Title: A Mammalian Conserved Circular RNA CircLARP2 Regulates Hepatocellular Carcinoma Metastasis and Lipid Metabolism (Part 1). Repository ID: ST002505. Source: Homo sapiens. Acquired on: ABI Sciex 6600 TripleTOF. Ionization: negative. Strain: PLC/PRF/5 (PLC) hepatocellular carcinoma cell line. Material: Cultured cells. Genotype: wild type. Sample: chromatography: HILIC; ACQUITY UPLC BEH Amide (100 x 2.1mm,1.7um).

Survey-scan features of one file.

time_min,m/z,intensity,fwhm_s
5.01,608.088,1.7e4,8
5.01,612.065,1.5e4,7
5.01,487.003,1.2e4,6
5.02,895.026,2.8e4,6
5.02,977.028,2.2e4,4
5.02,1059.028,1.4e4,6
5.03,690.087,1.8e4,7
5.04,704.049,1.1e4,6
5.06,196.059,2.2e5,5
5.06,442.068,2.0e5,5
5.06,360.066,1.6e5,6
5.06,688.078,1.4e5,5
5.06,770.083,1.1e5,5
5.06,852.086,6.8e4,5
5.06,278.061,6.6e4,5
5.06,114.056,6.5e4,5
5.06,1016.097,3.5e4,6
5.06,497.107,1.8e4,5
5.06,661.113,1.8e4,5
5.06,579.114,1.8e4,5
5.06,743.119,1.5e4,5
5.06,772.101,1.4e4,8
5.06,825.128,1.3e4,5
5.07,524.072,1.7e5,6
5.07,606.075,1.4e5,5
5.07,934.090,3.8e4,6
5.07,1098.106,1.7e4,5
5.07,415.107,1.4e4,4
5.07,1180.101,1.4e4,6
5.08,1098.099,1.6e4,7
5.09,141.017,2.3e6,29
5.13,307.025,4.4e4,9
5.13,560.032,3.4e4,4
5.14,210.038,1.5e5,4
5.14,456.046,8.4e4,3
5.14,128.035,7.8e4,4
5.14,538.051,7.0e4,3
5.14,374.043,5.8e4,3
5.14,784.063,4.7e4,4
5.14,292.040,4.0e4,3
